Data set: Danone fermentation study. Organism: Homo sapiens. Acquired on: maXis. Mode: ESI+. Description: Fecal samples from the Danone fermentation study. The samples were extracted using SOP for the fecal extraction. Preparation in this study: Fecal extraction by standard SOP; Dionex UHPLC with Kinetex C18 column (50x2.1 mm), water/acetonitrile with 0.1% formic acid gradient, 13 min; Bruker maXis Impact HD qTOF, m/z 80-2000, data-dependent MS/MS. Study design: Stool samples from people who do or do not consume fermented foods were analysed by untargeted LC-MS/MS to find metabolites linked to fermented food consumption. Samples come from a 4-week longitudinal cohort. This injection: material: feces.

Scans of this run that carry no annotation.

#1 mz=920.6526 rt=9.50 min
99.079 ... 33.4
101.097 ... 26.2
115.075 ... 45.3
117.091 ... 100.0
157.120 ... 22.5
175.132 ... 47.5
186.124 ... 23.7
215.146 ... 32.4
233.177 ... 48.4
244.166 ... 47.5
302.213 ... 21.9
447.290 ... 22.0
505.333 ... 22.2
563.377 ... 31.0
679.458 ... 33.9
789.999 ... 32.0
795.535 ... 20.8
911.631 ... 26.9
916.624 ... 59.5
917.126 ... 40.2
917.628 ... 28.4
918.135 ... 25.9

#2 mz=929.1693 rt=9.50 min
99.081 ... 15.5
115.076 ... 14.4
117.091 ... 18.1
175.133 ... 13.1
233.175 ... 9.1
291.216 ... 9.9
447.295 ... 14.8
503.320 ... 13.5
505.332 ... 13.9
506.332 ... 11.7
563.378 ... 20.9
621.424 ... 24.7
622.424 ... 9.4
679.453 ... 22.6
735.496 ... 9.7
737.500 ... 26.7
795.542 ... 22.5
853.586 ... 21.4
911.626 ... 14.3
926.688 ... 17.2
927.191 ... 11.0
929.171 ... 100.0

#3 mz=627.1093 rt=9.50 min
81.032 ... 48.2
99.081 ... 61.9
101.097 ... 32.1
117.089 ... 53.7
175.124 ... 32.6
186.125 ... 37.2
233.174 ... 87.2
244.168 ... 74.8
247.829 ... 100.0
267.178 ... 75.7
305.210 ... 32.6
389.254 ... 35.3
409.271 ... 67.9
409.765 ... 41.7
410.276 ... 34.9
429.281 ... 40.8
447.293 ... 77.5
505.336 ... 68.4
563.378 ... 86.2
621.425 ... 36.2
622.418 ... 37.2
627.109 ... 41.7

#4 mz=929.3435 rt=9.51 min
87.061 ... 12.6
115.096 ... 15.5
117.112 ... 23.5
157.150 ... 8.5
175.166 ... 17.1
186.158 ... 8.5
233.220 ... 15.5
331.277 ... 10.6
389.327 ... 16.8
447.381 ... 21.3
505.430 ... 24.1
563.486 ... 19.8
621.538 ... 26.5
622.531 ... 8.5
679.588 ... 30.8
737.637 ... 22.9
738.657 ... 10.9
795.698 ... 15.4
796.700 ... 12.1
853.750 ... 24.6
926.873 ... 12.7
929.340 ... 100.0

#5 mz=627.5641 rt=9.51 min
81.046 ... 44.7
99.101 ... 58.5
117.115 ... 100.0
157.152 ... 40.2
175.164 ... 37.4
176.172 ... 41.1
186.159 ... 90.2
215.185 ... 76.4
233.215 ... 43.5
244.214 ... 75.6
247.874 ... 56.5
267.229 ... 86.6
273.243 ... 60.2
302.271 ... 59.8
306.261 ... 41.9
389.329 ... 57.3
409.351 ... 42.7
438.363 ... 38.6
447.375 ... 54.5
467.398 ... 54.9
505.430 ... 76.0
621.544 ... 77.6

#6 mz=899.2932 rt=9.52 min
87.060 ... 100.0
99.099 ... 17.3
117.115 ... 28.8
175.162 ... 10.6
203.165 ... 16.2
255.207 ... 17.5
563.486 ... 10.9
564.479 ... 11.5
737.639 ... 12.4
765.653 ... 12.4
841.391 ... 12.2
849.732 ... 16.2
850.240 ... 13.7
878.770 ... 84.5
879.207 ... 11.5
879.267 ... 56.6
879.765 ... 37.5
880.229 ... 12.9
895.783 ... 13.1
896.813 ... 33.5
897.309 ... 27.5
899.288 ... 99.3

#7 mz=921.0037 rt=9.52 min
99.118 ... 32.3
101.134 ... 37.0
115.119 ... 45.3
117.136 ... 83.0
175.200 ... 100.0
186.195 ... 38.3
215.227 ... 47.5
233.263 ... 34.5
244.260 ... 44.9
273.290 ... 50.5
302.326 ... 45.2
331.355 ... 31.8
389.409 ... 26.7
505.530 ... 26.0
563.597 ... 26.1
621.654 ... 35.0
679.717 ... 37.8
737.784 ... 36.1
795.851 ... 37.0
916.975 ... 50.3
917.474 ... 66.5
917.984 ... 56.2

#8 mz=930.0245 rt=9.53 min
115.119 ... 13.3
117.136 ... 21.1
157.182 ... 10.3
175.198 ... 10.6
233.263 ... 13.6
389.401 ... 10.0
447.465 ... 19.7
505.530 ... 24.7
506.527 ... 10.1
563.587 ... 24.5
621.655 ... 21.5
679.717 ... 25.1
737.787 ... 27.0
795.847 ... 25.1
796.852 ... 10.5
853.913 ... 14.3
911.983 ... 15.9
927.030 ... 9.9
927.554 ... 10.7
928.042 ... 10.4
928.513 ... 21.5
930.023 ... 100.0

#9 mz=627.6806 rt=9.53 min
81.061 ... 61.3
117.136 ... 100.0
157.182 ... 49.1
175.201 ... 56.1
186.193 ... 44.8
233.262 ... 41.8
244.259 ... 53.0
247.922 ... 51.5
248.262 ... 43.9
267.284 ... 60.4
273.290 ... 56.7
325.344 ... 43.6
344.696 ... 38.7
389.398 ... 56.7
409.426 ... 33.2
429.443 ... 42.4
438.457 ... 55.2
447.463 ... 99.1
467.484 ... 31.1
505.524 ... 89.3
563.592 ... 59.5
621.653 ... 71.0

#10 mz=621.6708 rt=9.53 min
81.062 ... 43.9
99.118 ... 35.1
117.137 ... 100.0
175.200 ... 87.9
186.194 ... 57.0
233.264 ... 48.4
247.927 ... 82.6
267.279 ... 51.4
273.289 ... 51.4
305.990 ... 46.8
351.366 ... 37.2
380.401 ... 36.3
389.398 ... 60.3
409.420 ... 41.6
438.457 ... 60.7
447.462 ... 80.2
467.487 ... 44.2
505.524 ... 48.4
563.585 ... 46.3
618.978 ... 50.2
619.319 ... 82.8
619.597 ... 99.1

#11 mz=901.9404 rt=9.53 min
81.062 ... 1.7
87.078 ... 10.2
88.080 ... 1.9
200.198 ... 2.2
233.266 ... 1.8
337.233 ... 2.6
365.276 ... 1.8
417.401 ... 1.8
591.594 ... 1.8
593.141 ... 1.7
679.721 ... 1.7
878.931 ... 9.4
879.433 ... 6.6
879.931 ... 4.2
880.948 ... 2.1
898.990 ... 2.0
899.346 ... 1.7
899.464 ... 25.4
899.617 ... 4.0
899.967 ... 31.6
900.271 ... 2.4
901.945 ... 100.0

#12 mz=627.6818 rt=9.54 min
81.062 ... 60.5
99.118 ... 94.4
101.134 ... 40.1
117.135 ... 100.0
157.164 ... 34.7
175.200 ... 70.6
186.195 ... 81.7
215.227 ... 71.7
228.903 ... 35.4
244.261 ... 41.1
247.924 ... 94.4
267.278 ... 37.3
305.991 ... 56.6
344.701 ... 35.4
389.401 ... 40.4
438.454 ... 54.0
447.464 ... 75.8
467.486 ... 43.7
505.527 ... 47.3
563.590 ... 78.7
621.656 ... 49.9
627.682 ... 38.6

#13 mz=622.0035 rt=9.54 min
81.062 ... 61.1
117.136 ... 100.0
175.200 ... 44.9
215.225 ... 72.1
233.264 ... 69.0
244.258 ... 42.5
247.925 ... 44.1
267.277 ... 59.4
273.290 ... 59.9
380.394 ... 50.1
389.397 ... 53.0
409.425 ... 65.4
438.456 ... 54.0
447.462 ... 62.1
467.486 ... 57.0
496.528 ... 47.3
505.532 ... 66.8
563.591 ... 48.4
618.980 ... 68.5
619.307 ... 43.9
619.603 ... 94.5
619.655 ... 58.0

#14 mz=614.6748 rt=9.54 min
81.062 ... 28.1
87.077 ... 23.9
99.117 ... 22.2
101.135 ... 32.2
108.127 ... 66.3
117.134 ... 100.0
137.155 ... 35.5
157.182 ... 22.8
166.191 ... 18.0
175.199 ... 68.0
186.189 ... 46.5
195.226 ... 49.8
215.229 ... 52.1
233.263 ... 60.2
244.259 ... 28.1
389.401 ... 27.2
447.461 ... 42.6
505.530 ... 35.7
563.590 ... 18.2
612.124 ... 25.0
612.636 ... 30.4
613.156 ... 18.5

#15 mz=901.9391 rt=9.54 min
87.078 ... 13.1
115.118 ... 2.9
117.135 ... 4.1
145.142 ... 3.6
157.182 ... 2.8
200.196 ... 3.5
203.205 ... 5.6
233.261 ... 2.1
417.401 ... 2.2
505.523 ... 2.0
765.785 ... 2.2
842.571 ... 2.3
878.923 ... 4.4
879.432 ... 6.4
879.937 ... 6.8
897.987 ... 3.2
899.004 ... 2.1
899.466 ... 25.7
899.603 ... 2.1
899.965 ... 33.8
900.076 ... 2.0
901.942 ... 100.0

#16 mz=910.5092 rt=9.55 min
87.078 ... 48.2
99.119 ... 27.1
101.134 ... 34.6
108.126 ... 20.3
115.119 ... 34.1
117.135 ... 100.0
137.160 ... 29.6
157.181 ... 23.7
175.199 ... 97.2
176.206 ... 23.3
204.231 ... 16.7
215.246 ... 14.6
233.264 ... 89.9
233.764 ... 14.8
262.297 ... 35.3
291.329 ... 41.2
320.359 ... 20.9
378.923 ... 16.9
407.460 ... 15.5
465.514 ... 15.1
591.604 ... 13.7
893.953 ... 13.4

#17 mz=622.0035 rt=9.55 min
81.062 ... 42.0
99.119 ... 41.6
117.136 ... 80.8
157.181 ... 38.8
175.201 ... 45.2
186.193 ... 79.0
228.905 ... 49.7
233.260 ... 38.8
244.259 ... 46.0
247.924 ... 100.0
267.280 ... 76.8
273.291 ... 47.8
302.322 ... 42.0
389.399 ... 56.8
409.420 ... 45.7
438.455 ... 51.6
447.463 ... 52.9
467.487 ... 61.7
618.986 ... 42.3
619.311 ... 35.6
619.601 ... 51.7
619.677 ... 37.8

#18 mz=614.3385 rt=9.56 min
81.062 ... 44.7
87.078 ... 74.3
99.117 ... 45.5
101.135 ... 52.6
108.128 ... 76.5
117.137 ... 96.6
137.159 ... 100.0
166.191 ... 81.5
175.200 ... 99.8
186.193 ... 19.6
195.879 ... 39.4
215.229 ... 63.2
224.258 ... 38.1
233.267 ... 72.8
291.327 ... 27.8
371.377 ... 21.4
447.475 ... 19.6
505.528 ... 35.2
563.606 ... 23.5
611.622 ... 44.2
612.120 ... 29.9
612.627 ... 25.1

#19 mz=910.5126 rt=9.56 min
87.076 ... 17.6
99.118 ... 45.1
101.135 ... 52.9
108.128 ... 25.3
117.136 ... 100.0
137.161 ... 23.7
157.181 ... 57.1
159.198 ... 30.1
166.192 ... 15.5
175.199 ... 97.0
204.230 ... 23.7
215.251 ... 15.7
233.265 ... 81.7
233.766 ... 13.9
262.296 ... 55.8
271.309 ... 15.0
291.329 ... 52.0
320.359 ... 19.6
329.367 ... 18.7
349.393 ... 33.6
425.470 ... 16.8
908.491 ... 14.4

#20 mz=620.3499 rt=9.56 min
81.061 ... 91.3
99.118 ... 37.3
117.136 ... 77.0
175.200 ... 56.1
186.193 ... 100.0
215.230 ... 47.8
244.259 ... 48.0
247.926 ... 47.8
248.260 ... 39.3
267.278 ... 60.3
273.288 ... 65.6
302.324 ... 36.2
331.335 ... 41.3
380.391 ... 79.3
389.398 ... 72.1
409.427 ... 53.8
409.925 ... 39.1
438.456 ... 54.7
447.465 ... 84.6
467.487 ... 97.3
496.522 ... 50.2
505.526 ... 65.9

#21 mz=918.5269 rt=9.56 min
99.118 ... 40.7
101.135 ... 43.6
115.119 ... 41.2
117.135 ... 82.7
157.182 ... 37.9
175.199 ... 90.7
186.195 ... 53.4
215.229 ... 36.8
233.265 ... 39.5
244.260 ... 67.0
273.291 ... 64.1
302.323 ... 73.3
302.827 ... 30.6
331.357 ... 37.0
447.465 ... 37.7
505.528 ... 46.4
563.588 ... 36.2
621.660 ... 41.3
679.720 ... 63.0
737.787 ... 45.5
795.845 ... 41.9
916.973 ... 100.0

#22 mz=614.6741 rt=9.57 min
81.062 ... 29.8
87.077 ... 49.3
99.119 ... 37.5
101.133 ... 21.0
108.127 ... 75.0
115.119 ... 41.6
117.134 ... 100.0
137.158 ... 63.5
157.184 ... 22.4
166.191 ... 49.9
175.200 ... 62.3
186.197 ... 28.3
195.224 ... 29.6
215.228 ... 36.0
233.262 ... 33.9
273.290 ... 18.1
291.330 ... 31.2
389.402 ... 42.8
447.462 ... 55.0
505.528 ... 30.3
611.626 ... 33.6
612.639 ... 20.0

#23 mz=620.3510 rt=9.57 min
81.062 ... 61.5
99.119 ... 41.5
117.136 ... 72.3
157.164 ... 44.0
175.200 ... 53.2
186.192 ... 44.7
215.227 ... 47.9
228.905 ... 64.9
233.262 ... 69.0
244.260 ... 54.7
247.925 ... 90.6
267.280 ... 53.4
273.793 ... 34.2
380.391 ... 73.0
389.397 ... 48.5
409.422 ... 57.0
438.457 ... 66.6
438.958 ... 38.3
447.465 ... 100.0
467.488 ... 49.4
505.528 ... 58.9
563.594 ... 35.3

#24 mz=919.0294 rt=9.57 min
87.077 ... 35.0
99.118 ... 35.4
101.134 ... 37.0
117.135 ... 97.0
175.199 ... 60.8
186.195 ... 50.6
215.227 ... 35.7
233.264 ... 46.2
244.259 ... 56.2
273.291 ... 52.0
302.321 ... 44.9
331.355 ... 44.8
389.401 ... 35.1
447.465 ... 49.6
505.527 ... 51.7
563.593 ... 44.8
621.654 ... 60.1
679.720 ... 43.6
737.784 ... 46.9
795.843 ... 39.7
916.972 ... 100.0
917.474 ... 92.3

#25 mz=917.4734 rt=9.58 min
99.118 ... 39.3
101.135 ... 45.6
115.119 ... 37.9
117.136 ... 100.0
157.182 ... 40.3
175.199 ... 56.9
186.198 ... 23.8
215.228 ... 33.2
233.264 ... 47.2
244.259 ... 57.7
273.291 ... 53.4
302.323 ... 40.6
389.403 ... 25.6
447.460 ... 28.0
505.529 ... 48.6
563.591 ... 41.2
621.659 ... 50.9
679.717 ... 56.4
737.782 ... 46.5
795.840 ... 46.5
853.904 ... 33.3
917.474 ... 73.5

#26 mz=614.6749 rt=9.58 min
81.062 ... 43.7
87.077 ... 33.1
99.117 ... 37.0
101.135 ... 27.0
108.126 ... 98.5
115.121 ... 34.6
117.136 ... 75.4
137.160 ... 77.2
157.182 ... 40.7
166.190 ... 62.2
175.200 ... 100.0
186.193 ... 33.4
195.224 ... 39.5
195.878 ... 32.6
215.232 ... 47.1
233.263 ... 75.7
291.331 ... 28.2
447.464 ... 43.4
505.524 ... 27.9
611.628 ... 47.8
612.116 ... 25.9
612.655 ... 28.3

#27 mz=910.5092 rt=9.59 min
87.077 ... 33.2
99.118 ... 27.6
101.135 ... 49.5
108.128 ... 28.0
115.119 ... 67.0
117.135 ... 100.0
135.153 ... 21.4
137.160 ... 36.1
157.185 ... 35.0
159.199 ... 24.7
173.183 ... 18.2
175.200 ... 91.0
204.234 ... 27.4
233.265 ... 84.7
233.766 ... 23.9
253.291 ... 17.9
262.297 ... 32.6
291.328 ... 42.0
291.831 ... 22.5
349.386 ... 39.0
367.416 ... 20.6
425.476 ... 26.5

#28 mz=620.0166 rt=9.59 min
81.062 ... 69.3
99.119 ... 49.1
101.133 ... 42.7
117.135 ... 82.1
157.182 ... 59.8
175.198 ... 43.6
186.197 ... 74.3
215.223 ... 41.6
233.261 ... 47.3
247.924 ... 85.0
267.280 ... 100.0
273.290 ... 64.8
313.318 ... 44.3
380.391 ... 43.2
389.398 ... 64.1
409.429 ... 85.0
409.925 ... 56.6
438.455 ... 64.3
447.466 ... 75.5
467.486 ... 78.4
505.524 ... 54.1
563.592 ... 46.6

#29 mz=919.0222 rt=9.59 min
99.117 ... 49.9
101.135 ... 42.7
117.135 ... 96.7
157.181 ... 42.3
175.200 ... 78.9
215.227 ... 46.5
233.263 ... 58.6
244.259 ... 65.9
273.291 ... 85.2
302.320 ... 42.5
331.356 ... 48.5
389.405 ... 42.5
447.465 ... 54.5
505.530 ... 69.8
563.588 ... 52.2
621.654 ... 55.2
679.720 ... 55.3
737.785 ... 68.3
795.845 ... 60.6
853.913 ... 34.0
916.972 ... 100.0
917.472 ... 96.4

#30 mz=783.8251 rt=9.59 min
87.078 ... 22.6
175.198 ... 10.9
186.196 ... 9.7
233.266 ... 13.6
258.758 ... 9.0
292.290 ... 8.4
360.889 ... 6.5
412.097 ... 7.4
423.414 ... 9.0
427.404 ... 8.4
445.409 ... 15.5
533.527 ... 12.0
583.095 ... 7.2
590.134 ... 6.4
621.652 ... 6.5
765.487 ... 7.4
779.814 ... 10.3
780.862 ... 10.2
781.495 ... 27.9
781.833 ... 31.5
782.179 ... 33.4
783.833 ... 100.0
